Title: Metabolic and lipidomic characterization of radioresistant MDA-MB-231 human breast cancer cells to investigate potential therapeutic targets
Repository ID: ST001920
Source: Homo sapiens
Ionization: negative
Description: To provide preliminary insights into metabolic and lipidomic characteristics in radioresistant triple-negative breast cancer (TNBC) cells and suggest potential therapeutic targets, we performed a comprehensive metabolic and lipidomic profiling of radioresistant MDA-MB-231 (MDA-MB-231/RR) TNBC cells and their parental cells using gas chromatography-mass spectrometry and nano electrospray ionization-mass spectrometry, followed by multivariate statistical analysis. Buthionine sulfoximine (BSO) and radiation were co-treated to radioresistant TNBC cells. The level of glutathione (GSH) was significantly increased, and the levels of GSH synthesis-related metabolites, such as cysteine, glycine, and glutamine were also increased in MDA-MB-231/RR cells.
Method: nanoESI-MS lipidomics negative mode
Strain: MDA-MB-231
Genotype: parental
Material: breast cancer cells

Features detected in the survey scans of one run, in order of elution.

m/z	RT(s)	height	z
819.4	108	3.4e3	-
510.5	108	2.8e3	-
811.6	108	2.6e3	-
613.9	108	3.7e3	-
641.2	108	2.9e3	-
601.5	108	2.8e3	-
1064.6	108	2.7e3	-
862.5	108	2.3e3	-
533.1	108	2.2e3	-
814.3	108	2.2e3	-
789.5	108	5.1e3	-
888.6	108	4.3e3	-
611.5	108	4.3e3	-
857.5	108	2.4e3	-
511.1	109	5.6e3	-
609.8	109	4.0e3	-
581.1	109	3.2e3	-
622.1	109	2.6e3	1
838.5	109	2.4e3	-
859.6	109	2.3e3	-
1086.4	109	2.2e3	-
576.6	109	2.2e3	-
758.1	109	4.3e3	-
592.5	109	4.0e3	-
614.4	109	3.8e3	-
806.4	109	3.6e3	-
508.4	109	2.3e3	-
1042.4	109	2.1e3	-
1066.9	109	3.1e3	-
757.6	109	3.1e3	-
1038.0	109	2.6e3	-
838.5	109	2.3e3	-
567.1	109	4.4e3	-
508.8	109	4.0e3	1
784.1	109	3.9e3	-
1039.6	109	2.8e3	-
864.8	109	2.8e3	1
844.4	109	2.7e3	-
580.5	109	2.7e3	-
718.2	109	2.6e3	-
816.4	109	2.5e3	-
636.9	109	2.4e3	-
636.2	109	2.2e3	-
1028.6	109	2.1e3	1
761.4	109	5.3e3	-
783.6	109	3.0e3	-
600.0	109	2.8e3	-
750.5	109	2.6e3	-
911.7	109	2.4e3	-
865.5	109	2.3e3	-
612.9	109	4.4e3	-
594.8	109	4.0e3	-
580.4	109	3.6e3	-
1063.2	109	2.7e3	-
1011.8	109	2.1e3	-
607.8	109	4.4e3	-
757.9	109	4.1e3	-
595.7	109	3.8e3	-
722.5	109	2.6e3	-
821.5	109	2.3e3	-
748.6	109	5.4e3	-
550.0	109	3.4e3	-
888.8	109	3.3e3	-
632.4	109	2.4e3	-
549.7	109	2.2e3	-
884.6	109	2.1e3	-
580.1	110	4.6e3	-
861.6	110	3.7e3	-
838.5	110	3.0e3	1
776.7	110	2.8e3	-
642.1	110	2.7e3	-
773.6	110	2.3e3	-
1089.8	110	2.2e3	1
568.9	110	2.1e3	-
834.5	110	4.0e3	-
575.6	110	2.8e3	-
805.2	110	2.7e3	-
508.5	110	2.4e3	-
863.6	110	5.5e3	-
558.2	110	3.6e3	-
837.8	110	2.9e3	-
774.5	110	2.8e3	-
775.6	110	2.7e3	-
556.3	110	2.4e3	-
598.6	110	2.3e3	-
1039.4	110	2.2e3	-
1040.4	110	3.1e3	-
649.2	110	3.0e3	-
860.5	110	2.3e3	-
766.6	110	2.2e3	-
552.1	110	3.8e3	-
1067.7	110	3.2e3	-
883.6	110	2.8e3	-
872.6	110	2.4e3	-
619.0	110	2.1e3	-
1070.7	110	2.1e3	-
790.5	110	4.8e3	-
567.8	110	4.3e3	-
594.9	110	4.2e3	-
833.7	110	3.3e3	-
864.3	110	2.3e3	-
889.6	110	3.0e3	-
596.9	110	2.7e3	-
811.3	110	2.4e3	-
621.9	110	2.2e3	-
509.3	111	4.5e3	-
1012.4	111	3.1e3	1
816.4	111	3.0e3	-
1042.3	111	2.4e3	-
590.1	111	4.4e3	-
1059.5	111	3.4e3	-
624.1	111	3.0e3	-
512.2	111	2.7e3	-
620.1	111	2.2e3	-
1095.8	111	2.2e3	-
886.6	111	5.2e3	-
747.9	111	3.8e3	-
598.2	111	3.4e3	-
819.4	111	3.3e3	-
749.5	111	2.7e3	-
832.7	111	2.6e3	-
626.5	111	2.5e3	-
623.2	111	2.2e3	-
538.1	111	5.1e3	-
835.8	111	4.4e3	-
616.7	111	3.3e3	-
862.6	111	3.0e3	-
837.4	111	2.8e3	-
792.4	111	2.4e3	-
721.5	111	2.1e3	-
611.3	111	4.9e3	-
557.0	111	4.3e3	-
818.6	111	3.5e3	-
640.3	111	3.0e3	-
1065.6	111	2.6e3	-
633.4	111	2.6e3	-
1068.5	111	2.4e3	-
549.9	111	4.1e3	-
816.4	111	3.0e3	1
773.6	111	2.4e3	-
1063.6	111	2.3e3	-
1040.8	111	2.3e3	-
1087.9	111	2.2e3	-
1039.8	111	2.2e3	-
576.1	111	4.3e3	-
589.6	111	3.3e3	-
533.1	111	2.9e3	-
811.5	111	2.3e3	-
613.0	111	3.9e3	-
582.0	111	3.7e3	-
511.3	111	3.6e3	-
812.4	111	2.7e3	-
805.8	111	2.4e3	-
1041.4	111	2.4e3	-
1054.5	111	2.2e3	-
818.4	112	5.0e3	-
1066.4	112	3.0e3	-
632.6	112	3.0e3	-
635.3	112	2.6e3	-
1069.4	112	2.3e3	-
838.5	112	2.3e3	-
845.5	112	2.1e3	-
805.6	112	3.1e3	-
783.3	112	2.9e3	-
606.5	112	2.7e3	-
863.1	112	2.6e3	-
645.1	112	2.2e3	-
836.5	112	5.3e3	1
615.3	112	4.1e3	-
558.1	112	3.0e3	-
612.3	112	4.4e3	-
784.1	112	4.0e3	-
716.6	112	3.4e3	-
617.1	112	3.4e3	-
613.7	112	3.2e3	-
864.9	112	2.8e3	-
834.1	112	2.6e3	-
1055.7	112	2.3e3	-
1087.6	112	2.2e3	-
721.6	112	2.2e3	-
575.6	112	2.1e3	-
568.3	112	5.6e3	-
559.8	112	3.9e3	-
861.8	112	3.2e3	-
559.8	112	3.1e3	-
540.1	112	3.0e3	-
719.6	112	2.8e3	1
1064.2	112	2.4e3	-
618.1	112	3.2e3	-
617.9	112	3.0e3	-
1042.6	112	2.4e3	-
577.0	112	2.4e3	-
1089.2	112	2.1e3	-
886.6	112	5.5e3	-
588.1	112	3.9e3	-
1067.8	112	3.3e3	-
580.5	112	3.1e3	-
600.0	112	3.0e3	-
791.5	112	2.9e3	-
790.8	112	2.8e3	-
552.3	112	2.7e3	-
774.5	112	2.6e3	-
581.6	112	2.4e3	-
745.6	112	2.4e3	-
549.3	112	2.1e3	-
610.0	113	4.9e3	-
614.4	113	3.2e3	-
746.7	113	2.7e3	-
591.7	113	2.4e3	-
732.3	113	2.4e3	-
888.6	113	3.2e3	-
783.3	113	3.0e3	-
749.6	113	2.8e3	-
836.9	113	2.8e3	-
776.5	113	2.5e3	-
592.1	113	5.2e3	-
560.3	113	4.1e3	-
534.3	113	3.8e3	-
1040.5	113	3.5e3	-
634.1	113	2.7e3	-
837.5	113	2.7e3	-
1014.5	113	2.6e3	-
1088.6	113	2.4e3	-
844.4	113	2.4e3	-
621.1	113	2.3e3	-
820.5	113	2.3e3	-
834.4	113	3.6e3	-
719.5	113	3.6e3	-
814.0	113	2.4e3	-
1028.6	113	2.2e3	-
583.3	113	5.0e3	-
611.4	113	4.4e3	-
810.1	113	3.6e3	-
1064.5	113	3.1e3	-
1040.8	113	2.8e3	-
1069.8	113	2.3e3	-
1060.9	113	2.2e3	-
789.1	113	3.8e3	-
889.6	113	3.2e3	-
776.6	113	2.8e3	-
884.6	113	2.3e3	-
1035.1	113	2.3e3	-
639.3	113	2.2e3	-
873.6	113	2.2e3	-
561.3	113	5.4e3	-
832.2	113	3.2e3	-
1037.4	113	2.6e3	1
804.5	113	2.6e3	-
1060.6	113	2.4e3	-
833.5	113	3.4e3	-
774.5	113	2.7e3	-
791.4	113	2.5e3	-
748.6	114	5.2e3	-
750.6	114	2.6e3	1
607.5	114	2.6e3	-
598.5	114	2.2e3	-
566.9	114	3.5e3	-
883.6	114	3.0e3	-
591.3	114	2.8e3	-
639.0	114	2.3e3	-
777.6	114	2.1e3	-
609.1	114	5.2e3	-
637.3	114	2.9e3	-
810.6	114	2.7e3	-
592.6	114	2.4e3	-
1013.5	114	2.2e3	-
611.9	114	4.1e3	-
886.3	114	3.7e3	-
834.7	114	3.6e3	-
596.0	114	5.1e3	-
718.5	114	4.9e3	-
549.1	114	2.8e3	-
838.6	114	2.6e3	-
1068.6	114	2.4e3	-
744.5	114	2.3e3	1
1038.4	114	2.3e3	-
641.3	114	2.2e3	-
626.4	114	2.2e3	-
575.2	114	2.2e3	-
593.5	114	4.3e3	-
1065.4	114	3.2e3	-
510.7	114	3.1e3	-
566.8	114	3.1e3	-
836.1	114	2.9e3	-
580.9	114	2.8e3	-
589.5	114	2.5e3	-
511.0	114	4.9e3	-
615.6	114	4.0e3	-
609.6	114	4.7e3	-
804.5	114	3.1e3	-
746.5	114	2.8e3	-
579.5	114	2.3e3	-
818.4	115	5.2e3	-
790.6	115	3.4e3	-
758.8	115	2.9e3	-
510.0	115	2.7e3	-
635.1	115	2.4e3	-
511.3	115	4.5e3	-
540.2	115	3.2e3	1
567.6	115	2.7e3	-
630.5	115	2.6e3	-
721.4	115	2.5e3	-
1062.3	115	2.4e3	-
577.9	115	5.1e3	-
641.0	115	2.5e3	-
911.5	115	2.4e3	-
626.0	115	2.3e3	-
636.2	115	2.1e3	-
808.1	115	5.2e3	-
614.4	115	3.0e3	-
722.6	115	2.5e3	-
831.4	115	2.5e3	-
1095.5	115	2.3e3	-
1068.4	115	2.7e3	-
1030.3	115	2.4e3	-
861.6	115	4.7e3	1
750.5	115	2.8e3	-
1039.9	115	2.3e3	-
626.5	115	2.2e3	-
559.5	115	3.1e3	-
631.2	115	2.8e3	-
1063.5	115	2.4e3	-
1012.6	115	2.4e3	-
766.5	115	2.3e3	-
1040.4	116	3.5e3	-
776.6	116	3.0e3	-
575.2	116	2.4e3	-
576.8	116	2.4e3	-
1060.0	116	2.2e3	-
591.1	116	3.8e3	-
508.7	116	3.7e3	-
809.8	116	3.4e3	-
600.2	116	3.1e3	-
806.2	116	2.6e3	-
852.4	116	2.3e3	-
621.3	116	2.2e3	-
1063.5	116	2.1e3	-
578.1	116	4.7e3	-
576.2	116	3.9e3	-
1066.6	116	2.9e3	-
1087.5	116	2.3e3	-
844.7	116	2.1e3	-
1041.5	116	3.2e3	-
558.0	116	3.2e3	-
550.6	116	2.4e3	-
875.6	116	2.3e3	-
748.6	116	4.5e3	1
618.5	116	2.5e3	-
776.6	116	2.9e3	-
1088.8	116	2.3e3	-
404.2	116	2.2e3	-
644.1	116	2.2e3	-
761.5	116	5.5e3	-
591.9	116	4.0e3	-
618.1	116	3.4e3	-
888.8	116	3.2e3	1
805.9	116	2.5e3	-
588.9	117	3.2e3	-
1069.7	117	2.4e3	-
650.3	117	2.2e3	-
747.6	117	5.5e3	-
913.6	117	2.5e3	-
1015.0	117	2.1e3	-
595.6	117	4.6e3	-
792.5	117	2.6e3	-
862.9	117	2.2e3	-
790.4	117	5.0e3	-
1068.0	117	2.9e3	-
718.6	117	5.0e3	-
616.3	117	4.6e3	-
582.3	117	4.6e3	-
567.5	117	3.2e3	-
626.3	117	3.4e3	-
805.2	117	2.9e3	-
859.6	117	2.4e3	-
591.5	117	2.3e3	-
592.2	118	5.1e3	-
552.3	118	2.9e3	-
816.6	118	2.4e3	-
804.2	118	2.3e3	-
658.0	118	2.1e3	-
596.7	118	2.6e3	-
884.6	118	2.3e3	-
820.6	118	2.1e3	-
861.6	118	4.8e3	-
872.7	118	2.4e3	-
790.9	118	2.3e3	-
559.2	118	4.2e3	-
834.7	118	2.7e3	-
591.8	118	4.2e3	-
550.3	118	3.2e3	-
629.6	118	2.1e3	-
634.8	119	2.5e3	-
608.1	119	4.7e3	-
832.6	119	3.0e3	-
619.3	119	2.1e3	-
596.5	119	4.4e3	-
511.4	119	3.2e3	-
776.7	119	2.8e3	-
1060.0	119	2.1e3	-
